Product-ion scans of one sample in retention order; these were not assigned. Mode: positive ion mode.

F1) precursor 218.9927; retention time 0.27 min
82.9317:999 162.0253:676 90.9625:541 85.0136:377 160.0130:259 159.0399:250 157.9940:175 80.9307:135 104.0883:113 151.0010:113 183.1141:97 145.0885:92 160.9907:92 158.9393:89

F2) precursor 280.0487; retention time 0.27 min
280.0497:999 220.9850:968 104.0908:479 96.9073:112 162.0251:90 176.0388:66 86.0811:62 221.9905:61 166.0578:47 164.8955:43 98.9027:41 105.0946:31 160.0103:20 216.0875:20

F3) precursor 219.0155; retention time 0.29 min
162.0434:999 85.0231:756 160.0246:685 177.0525:671 203.0390:338 159.0504:295 163.0260:257 90.9708:200 104.1007:195 80.9450:190 163.0482:171 130.0960:157 176.9813:157 145.0227:152

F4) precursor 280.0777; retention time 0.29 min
221.0079:999 280.0781:927 104.1017:321 86.0918:74 262.1146:72 98.9148:64 244.1037:51 162.0448:44 164.0198:42 164.9122:39 165.0066:31 96.9173:28 263.1169:28 146.9728:25

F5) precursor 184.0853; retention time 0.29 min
184.0861:999 125.0152:992 126.0821:125 83.0149:122 137.0705:113 156.1356:96 128.0670:89 136.0738:89 91.0482:85 165.0497:85 166.0504:80 95.0451:78 101.9878:78 119.0396:75

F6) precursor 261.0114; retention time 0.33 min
80.9479:999 203.0535:731 82.9447:267 132.1029:53 135.0052:46 216.1185:43 244.1172:37 149.0182:32 198.1167:32 221.0641:28 204.0604:23 220.0586:21

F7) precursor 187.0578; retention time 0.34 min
187.0585:999 126.0921:303 127.0379:179 146.0603:158 118.0661:107 128.0672:98 168.1002:70 101.0786:57 143.0660:57 84.9535:55 112.9894:55 142.9656:55 145.0355:55 83.0193:54

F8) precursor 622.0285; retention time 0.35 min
622.0289:999 203.0508:197 164.9221:111 540.0080:104 234.9804:90 210.0454:77 258.8241:58 135.0042:51 245.9367:44 227.9237:44 309.9503:44 413.9746:42 229.9255:42 256.8226:41

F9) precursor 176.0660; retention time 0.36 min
176.0664:999 159.0780:107 165.0559:81 113.0734:74 118.0880:74 116.0713:73 84.9603:54 158.0391:47 128.9529:44 80.9490:42 110.0223:40 164.9820:38 99.0581:37 142.0712:36

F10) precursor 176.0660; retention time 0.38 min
176.0670:999 159.0730:191 116.0685:147 118.0855:70 164.0359:63 158.0952:60 130.0983:50 159.9967:47 114.9819:41 151.9410:41 87.0428:40 84.9624:39 116.9831:39 82.9436:38

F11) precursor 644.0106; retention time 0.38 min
644.0123:999 176.0661:140 203.0548:133 180.8935:72 210.0488:72 226.0478:66 162.0518:59 316.1367:56 149.0184:55 191.0397:51 249.0594:49 608.8982:43 204.0599:38 188.0622:37

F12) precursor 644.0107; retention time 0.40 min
644.0123:999 203.0552:272 164.9205:197 176.0636:160 335.0408:68 224.9034:61 227.0492:61 292.9422:60 135.0065:58 191.0357:58 204.0531:54 310.9055:52 240.0251:48 380.0251:46

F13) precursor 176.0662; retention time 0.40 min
176.0657:999 116.0728:242 130.0995:217 100.9916:208 84.9608:183 159.0766:159 114.0604:110 131.0169:100 128.9856:95 158.0061:95 157.1045:90 169.9523:88 130.1242:78 135.0831:73

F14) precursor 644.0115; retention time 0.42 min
644.0089:999 176.0657:214 188.0713:85 203.0516:84 164.9178:76 204.0668:76 165.0337:62 231.9746:62 207.0168:57 135.0059:54 226.0452:52 461.8658:52 222.8781:50 210.0485:48

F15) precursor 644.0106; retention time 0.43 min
644.0135:999 191.0329:154 176.0688:138 203.0556:136 226.0448:123 533.8734:101 463.8145:91 407.0692:89 135.0049:83 280.0876:83 474.0417:80 164.9234:75 322.9050:70 243.0510:68

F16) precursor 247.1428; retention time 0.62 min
188.0706:999 146.0587:380 204.9840:210 187.0546:172 222.9878:164 156.9664:158 174.9740:146 148.9911:120 177.0207:114 99.0434:111 200.1271:108 158.9718:105 203.0727:105 176.9854:102

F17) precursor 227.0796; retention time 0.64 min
227.0765:999 210.0520:591 125.9841:416 166.0870:401 142.0836:372 191.0361:372 114.9576:321 126.0524:306 97.9670:270 122.0691:270 86.0947:233 167.0624:233 128.9511:219 88.9300:211

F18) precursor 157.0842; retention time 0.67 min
157.0842:999 103.0246:124 95.0840:90 128.0006:84 79.0594:74 97.0624:72 132.0823:69 124.9976:59 148.9581:59 142.0624:53 96.9309:50 117.0533:50 139.1212:50 101.8633:40

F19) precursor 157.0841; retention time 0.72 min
157.0848:999 110.0704:292 123.9687:62 117.0570:48 102.9397:44 139.9679:20

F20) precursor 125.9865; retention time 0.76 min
84.9597:999 82.0529:128 90.9023:81

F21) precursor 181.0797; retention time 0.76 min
141.9593:999 181.0761:653 136.0753:378 159.9686:310 165.0550:310 124.0487:220 132.9440:216 113.9624:198 109.0601:189 149.0404:180 158.9738:180 97.9677:175 84.9584:166 86.9354:153

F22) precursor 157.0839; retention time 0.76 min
157.0834:999 110.0706:163 139.0760:124 116.9694:117 114.9792:59 81.0697:57 116.9877:55 111.9722:53

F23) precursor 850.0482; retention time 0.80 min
808.0028:999 809.0115:290 378.9420:139 223.9974:133 471.9590:133 452.8438:122 466.9626:122 452.0214:113 704.8777:113 337.8561:107 675.9604:104 254.9532:101 232.9170:98 249.0543:98

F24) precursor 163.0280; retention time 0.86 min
84.9578:999 120.0794:428 103.0434:245 97.0279:126 85.0260:123 148.0762:119 118.9418:112 145.0152:91 131.9739:70 87.0375:53 144.9892:39

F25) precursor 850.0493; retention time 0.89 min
808.0055:999 248.9160:198 808.9945:174 353.0359:163 320.9181:159 143.9843:142 675.9774:142 490.7163:138 161.0330:131 566.4036:128 461.9532:124 226.9952:117 580.9254:117 621.1533:117

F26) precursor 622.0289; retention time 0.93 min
622.0263:999 540.0051:114 393.9719:38 475.9938:30 331.9630:26 269.9320:25 351.9692:25 413.9733:24 227.9285:24 415.9690:23 287.9468:21 349.9589:21 371.9613:21 247.9285:19

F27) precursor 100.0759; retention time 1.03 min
100.0753:999 83.0760:82

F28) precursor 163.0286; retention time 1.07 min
84.9594:999 120.0817:441 163.0264:88 145.0213:85 81.0724:83 113.0257:60 120.9827:60 114.9568:56 147.0414:56 100.9666:54 143.9972:54 77.0374:49 119.9975:47 136.9537:45

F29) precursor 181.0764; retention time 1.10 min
141.9583:999 159.9698:457 113.9637:453 97.9694:433 157.9765:172 154.1254:155 150.8947:142 147.0451:122 153.9613:122 164.9435:119 167.0424:116 177.9988:112 84.9603:106 125.0067:106

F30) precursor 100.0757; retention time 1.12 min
100.0744:999 82.0247:54

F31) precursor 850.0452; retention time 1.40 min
807.9923:999 850.0371:307 269.1412:232 414.2638:212 523.9522:201 808.9999:201 693.9881:197 271.0664:177 355.3734:153 534.8569:153 761.9702:153 810.0308:150 228.9131:145 208.9205:142

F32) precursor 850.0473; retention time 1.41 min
807.9935:999 850.0476:385 583.9758:196 675.9771:168 206.9155:143 655.9853:143 519.9809:136 375.9006:121 564.4455:121 319.9283:118 339.9381:114 237.9731:107 251.0722:107 543.9515:107

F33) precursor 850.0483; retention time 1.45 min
807.9960:999 675.9718:282 809.0068:155 380.8224:145 431.9395:138 597.0781:138 808.0923:138 619.2526:134 626.8304:134 456.0414:131 524.8051:120 532.9469:120 189.9438:117 307.8685:117

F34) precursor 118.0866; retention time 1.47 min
118.0857:999 96.5340:152

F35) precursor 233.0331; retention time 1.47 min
84.9600:999 125.9863:257 143.9967:244 186.1153:214 144.9600:184 163.0240:180 190.9610:174 193.0018:170 148.9689:160 162.0057:154 127.9359:144 192.9500:140 97.0624:137 109.0958:130

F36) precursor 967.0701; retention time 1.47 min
922.0111:999 677.9843:210 923.0080:207 923.0564:200 789.9785:190 453.9605:167 408.0189:164 385.7760:160 247.9423:150 410.0016:147 665.9886:134 442.8997:127 565.9731:120 924.0299:117

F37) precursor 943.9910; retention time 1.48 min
943.9889:999 157.0835:218 668.9592:184 731.9560:184 430.1009:150 710.7498:139 193.0854:131 320.9864:131 805.7564:131 203.0665:124 435.0215:116 806.8718:116 357.2338:113 705.0333:113

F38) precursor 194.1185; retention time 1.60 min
194.1160:999 120.0430:238 100.9884:149 154.0598:135 143.0580:126 90.0569:123 88.9540:121 178.9641:112 183.0206:106 150.9538:100 136.9831:95 121.0310:86 146.9745:86 153.0038:86

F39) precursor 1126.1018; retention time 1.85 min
205.0980:999 188.0712:821 922.0084:495 146.0585:114 189.0733:91 943.9896:74 923.0109:71 789.9827:58 206.0968:55 563.9874:49 132.0804:47 159.0881:46 810.2913:43 160.0966:41

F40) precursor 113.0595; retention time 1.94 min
113.0586:999 100.0056:519 108.0381:480 84.0790:400 95.0471:386

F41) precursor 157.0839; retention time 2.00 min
157.0849:999 132.0799:214 117.0578:75 130.0652:70 116.9772:62 112.1151:53 98.9883:52 106.9889:48 142.0636:47 130.9455:46 132.9611:39 115.0523:38 79.0533:36 135.0546:36

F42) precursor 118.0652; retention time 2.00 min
118.0647:999 91.0549:43

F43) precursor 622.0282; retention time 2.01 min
622.0276:999 205.0990:312 188.0717:300 540.0023:121 146.0604:70 477.9863:70 227.0760:62 558.0184:54 268.9255:52 475.9943:50 189.0718:49 247.9342:45 210.9243:42 254.9253:38

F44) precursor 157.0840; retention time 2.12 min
157.0846:999 112.1129:166 113.1175:93 128.9524:89 95.0477:78 138.0838:70 144.9742:68 150.9743:49 123.0464:47 125.0088:40

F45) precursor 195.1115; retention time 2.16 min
195.1117:999 135.0441:353 105.0344:63 98.0604:61 179.0661:54 125.0186:52 126.9876:52 119.0839:49 141.1371:49 138.0685:45 151.0055:45 113.9631:44 160.9968:26 111.0801:21

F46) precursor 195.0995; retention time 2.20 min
195.1003:999 135.0444:590 134.9643:330 177.1301:251 116.9317:216 133.0839:207 184.9273:207 172.9984:192 177.0731:182 131.9743:177 160.9086:172 142.9692:167 157.0487:167 128.8927:157

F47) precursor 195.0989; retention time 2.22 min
195.0954:999 170.9650:406 135.0412:311 100.0754:218 120.0481:188 186.9465:188 126.0908:178 155.0145:178 139.1210:173 167.1204:168 123.0815:158 103.0558:153 134.0969:148 138.0650:143

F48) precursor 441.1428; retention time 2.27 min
441.1487:999 124.0874:182 269.1239:159 187.0235:131 204.0392:131 268.1782:111 294.8004:111 270.9556:105 328.0107:105 406.1782:105 190.9516:102 416.0210:102 191.0485:99 122.0639:97

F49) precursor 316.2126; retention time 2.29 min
316.2141:999 102.0917:404 216.1236:263 123.1160:213 215.0258:151 143.0394:139 245.0697:121 211.0655:102 288.1391:92 96.0707:89 85.1027:87 176.1005:87 312.9726:87 144.0795:79

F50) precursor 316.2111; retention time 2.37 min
316.2152:999 216.1194:313 159.0660:252 123.1195:204 102.0903:144 191.9826:127 217.1291:115 220.0633:94 115.0353:90 203.9982:86 158.0785:71 175.1160:71 240.0826:71 260.1519:71

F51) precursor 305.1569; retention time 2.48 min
305.1554:999 176.0413:205 266.0609:193 252.0675:177 153.1240:156 291.0122:156 149.0991:149 129.0239:137 172.1405:125 202.0350:121 256.9584:106 160.1347:103 171.0994:103 289.1368:96

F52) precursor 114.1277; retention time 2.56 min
114.1303:999 96.0441:123 100.9424:105 86.0928:84 95.0496:82 98.0665:82

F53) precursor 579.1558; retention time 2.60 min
301.0727:999 302.0718:181 501.3303:104 290.8848:40 140.0554:38 241.0536:37 168.0675:36 392.0775:35 473.0401:35 303.0660:33 504.1692:31 118.0678:30 263.0925:30 519.0731:30

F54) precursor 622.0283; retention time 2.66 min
622.0287:999 540.0012:121 558.0190:40 475.9943:39 415.9643:32 331.9586:31 393.9698:27 245.9372:24 274.9385:24 227.9222:21 292.9224:20 210.9184:20 290.9335:20 365.2061:19

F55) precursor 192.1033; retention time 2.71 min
192.1033:999 84.9605:145 168.9488:123 87.0438:121 109.0789:116 150.0902:116 158.9857:104 146.9992:99 118.0645:94 117.0441:91 150.0156:91 181.0403:91 174.9897:84 127.0039:81

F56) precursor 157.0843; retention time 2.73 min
157.0823:999 140.1161:186 130.0648:175 126.0269:171 101.0121:160 140.0116:135 113.9655:117 99.0402:113 85.0652:98 100.9927:87 97.9661:80

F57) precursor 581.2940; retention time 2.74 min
301.0724:999 501.3437:225 581.2989:160 502.3404:139 302.0832:124 251.9958:82 402.0952:78 503.3172:69 407.1842:66 446.7950:66 327.7202:60 432.0503:58 291.9774:57 211.0584:55

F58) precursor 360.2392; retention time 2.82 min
360.2343:999 301.0685:772 146.1184:183 223.1684:157 303.0791:118 136.8631:115 167.1045:115 230.1214:112 82.9460:107 309.0886:107 80.9474:105 130.0458:105 213.0770:102 253.0965:102

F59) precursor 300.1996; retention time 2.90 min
193.1395:999 300.1993:733 202.1080:214 102.0919:210 123.1181:193 216.1232:189 159.0643:103 234.1761:52 145.0500:49 194.1436:46 206.1464:45 115.0403:36 95.0831:33 124.1222:32

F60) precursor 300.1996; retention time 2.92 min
300.2007:999 193.1387:996 102.0914:391 216.1251:310 202.1069:287 123.1180:250 115.0382:116 206.1469:60 81.0686:54 284.1882:49 194.1412:47 145.0492:46 143.0984:40 128.1090:35

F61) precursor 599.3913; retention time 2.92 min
599.3898:999 102.0924:228 202.1042:121 543.1290:107 219.1397:104 240.0630:102 416.2229:100 216.0965:98 405.0573:94 473.5320:94 123.1163:89 210.1100:85 379.0091:83 543.9601:83

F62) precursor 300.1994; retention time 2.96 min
300.1989:999 193.1393:807 102.0902:408 159.0674:301 123.1163:253 202.1045:233 81.0687:152 153.0312:135 165.9919:123 242.1424:121 216.1230:115 213.0042:109 213.0898:109 222.1256:100

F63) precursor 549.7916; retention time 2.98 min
115.9589:999 333.0098:874 110.0721:697 173.1275:624 411.9763:500 526.9961:489 301.1173:437 354.1372:437 216.9627:427 345.9584:427 442.0301:427 141.8856:406 216.1027:396 229.0940:396

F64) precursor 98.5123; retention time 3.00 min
87.0046:999 98.5137:153 96.0043:52

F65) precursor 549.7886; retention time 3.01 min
549.7871:999 110.0719:143 169.0782:106 271.1728:100 165.0803:96 332.9714:83 309.1161:76 412.9381:71 503.9502:71 130.0640:68 252.1491:67 229.1710:66 325.1453:66 170.0560:64

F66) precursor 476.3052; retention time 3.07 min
459.2869:999 89.0607:681 133.0854:639 177.1115:306 221.1377:253 254.1113:241 175.1214:233 386.1496:210 371.2272:203 281.9854:199 87.0442:180 459.2131:176 461.2913:176 208.0730:172

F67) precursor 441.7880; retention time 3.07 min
441.7832:999 120.0788:184 339.2166:171 309.0298:163 304.0098:160 202.1093:158 362.0980:144 367.0771:142 199.0169:131 216.1252:128 342.0286:123 217.1296:120 347.0726:112 212.9201:104

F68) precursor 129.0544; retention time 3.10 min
101.0592:999 105.0414:180 102.0691:135 117.0096:120 84.0794:112 127.0109:100 83.0867:85 118.9710:82 119.9596:80 114.0380:77 88.9517:50

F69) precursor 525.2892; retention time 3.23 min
525.2950:999 384.9779:128 346.1003:123 523.3636:123 218.1119:120 210.0101:118 363.1210:115 291.9371:110 187.0236:102 208.9457:99 301.8967:99 275.9633:97 432.0273:94 425.0511:92

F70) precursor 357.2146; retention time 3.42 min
250.1553:999 357.2139:562 202.1043:414 216.1273:340 123.1180:306 159.0676:246 301.0728:239 281.9658:161 243.1430:151 143.0890:148 285.1828:141 228.1156:138 84.0823:131 244.9828:131

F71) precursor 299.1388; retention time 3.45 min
299.1420:999 271.1437:187 225.1087:125 212.1055:109 253.1323:106 271.1172:99 211.0814:88 181.8348:85 194.0864:78 244.1440:78 172.8844:76 197.0984:76 240.1280:76 271.1835:76

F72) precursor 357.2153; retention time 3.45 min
357.2136:999 250.1555:977 216.1264:317 143.0950:251 115.0323:240 159.0719:225 123.1181:203 179.0461:203 126.9736:195 250.0470:195 355.6819:192 221.0455:170 292.1001:170 81.0676:162

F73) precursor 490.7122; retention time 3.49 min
490.7121:999 110.0726:109 132.1036:78 468.7300:73 269.9731:70 482.9921:68 206.0027:66 242.9434:66 242.0440:62 378.1310:61 289.1138:57 159.0644:56 313.0047:55 436.0632:55

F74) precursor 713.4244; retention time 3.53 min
216.1233:999 713.4213:467 186.0810:189 145.0484:171 534.9806:171 482.0792:163 270.1214:154 299.2025:145 160.0763:142 674.5545:136 423.1433:133 146.1378:130 176.0918:130 562.4570:127

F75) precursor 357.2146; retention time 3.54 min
250.1535:999 357.2135:543 216.1228:270 143.0938:242 202.1081:230 123.1191:184 159.0663:155 84.0794:73 251.1580:69 115.0384:62 245.1535:62 341.2390:54 304.9980:52 338.8667:48

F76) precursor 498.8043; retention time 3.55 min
216.1247:999 391.7408:767 498.7994:620 287.9805:457 202.1214:448 436.6931:439 214.9894:431 229.1179:413 203.0704:396 302.9608:370 229.0574:362 448.2265:362 102.0873:353 159.0647:353

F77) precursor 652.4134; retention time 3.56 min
652.4072:999 635.3840:518 133.0835:472 89.0582:280 177.1100:266 327.2095:261 223.1537:257 513.4743:238 150.0820:234 503.3084:211 489.4613:202 169.0911:188 339.0485:188 508.8037:188

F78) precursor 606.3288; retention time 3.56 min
606.3325:999 159.0915:310 86.0940:221 225.1705:207 157.1091:183 245.1899:176 407.2498:173 484.2499:166 347.6927:164 217.0830:154 451.7372:149 531.7812:149 390.2284:140 160.0947:135

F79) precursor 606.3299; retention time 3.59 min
606.3314:999 531.7809:351 527.2937:232 86.0975:181 379.2514:178 475.7372:165 348.0511:162 129.0695:151 242.1911:149 450.0786:140 554.3117:140 225.1743:138 530.8793:138 532.7714:138

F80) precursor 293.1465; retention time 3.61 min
293.1454:999 123.1152:154 276.1137:126 263.2335:123 152.0322:112 102.0905:107 231.0683:100 202.1076:99 181.9190:85 238.9151:85 169.0593:83 248.1273:81 256.1481:81 171.0116:76

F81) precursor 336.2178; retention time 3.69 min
336.2195:999 290.2127:335 249.1689:200 234.1480:155 245.0755:155 231.0782:135 250.0683:135 247.1443:132 86.0978:129 295.0306:123 242.1434:120 318.0593:117 146.0530:114 171.1284:114

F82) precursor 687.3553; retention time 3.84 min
687.3469:999 542.4775:216 159.0890:204 426.7118:181 678.3641:181 287.0293:162 344.0118:162 173.1257:146 550.0330:140 171.1278:137 305.0299:134 313.0929:130 470.9945:130 521.0768:130

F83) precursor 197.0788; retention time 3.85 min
197.0804:999 150.0287:186 123.0619:113 149.0271:90 160.0079:90 100.9894:78 149.0120:78 113.9409:76 114.9549:76 84.9589:72 173.0098:72 179.0997:70 137.0480:68 137.0941:68

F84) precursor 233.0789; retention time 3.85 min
233.0771:999 109.0649:135 190.1009:133 121.1010:130 133.0292:106 209.0748:104 218.0904:98 79.0541:96 214.1092:93 225.0399:80 158.9272:74 212.1064:74 102.9704:72 205.9601:72

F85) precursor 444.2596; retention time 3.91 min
444.2638:999 230.1441:549 216.1219:531 159.0683:181 338.9803:169 102.0917:166 392.8420:154 123.1189:148 115.0379:145 207.0951:139 371.0129:136 131.0692:133 403.0248:130 126.0598:124

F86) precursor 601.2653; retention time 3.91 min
601.2724:999 255.1152:747 301.1192:514 285.1234:421 227.1169:367 286.1252:338 299.1368:316 375.1467:281 301.1654:243 320.9724:220 302.1217:214 257.1293:191 225.1042:182 321.1202:179

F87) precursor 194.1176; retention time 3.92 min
194.1199:999 135.0466:210 138.0602:195 150.9344:178 141.9725:156 132.9290:149 149.0243:132 136.0442:124 170.0111:121 170.9718:103 151.9502:96 153.1210:96 172.9734:89 98.9881:82

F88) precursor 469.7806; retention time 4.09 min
293.1752:999 411.1678:518 386.9941:496 450.2664:466 210.1169:413 339.9853:406 450.7824:398 97.0633:383 243.1513:383 303.1113:353 361.2461:346 383.8105:338 442.8003:338 232.1261:330

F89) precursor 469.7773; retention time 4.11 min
177.1165:999 256.1102:999 235.0322:679 113.0698:666 273.1144:602 279.0923:602 311.1109:577 399.2919:577 271.1229:551 462.8699:551 204.1534:525 166.0902:512 177.1466:512 257.1197:512

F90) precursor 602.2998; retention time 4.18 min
138.0540:999 186.0758:519 204.0771:498 255.1109:442 144.0677:400 459.1406:256 436.4429:214 283.1290:210 283.2450:207 188.0845:193 139.0563:189 502.1124:175 173.1365:168 205.0881:168

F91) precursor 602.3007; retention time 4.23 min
204.0840:999 144.0652:641 301.1591:599 255.1135:529 168.0625:458 186.0842:366 301.1117:308 283.1075:291 138.0544:270 222.0964:241 573.2723:216 329.1363:212 139.0567:204 145.0997:196

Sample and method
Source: Homo sapiens
MS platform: maXis 4G
Study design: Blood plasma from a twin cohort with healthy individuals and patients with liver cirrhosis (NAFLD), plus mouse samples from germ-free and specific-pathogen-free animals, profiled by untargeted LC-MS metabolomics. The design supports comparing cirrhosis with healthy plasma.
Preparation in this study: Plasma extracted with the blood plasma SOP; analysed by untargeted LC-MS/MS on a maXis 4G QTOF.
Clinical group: healthy
Material: blood plasma
Title: Nobel twin study blood plasma
Keywords: blood, serum, twins, NAFLD, Cirrhosis
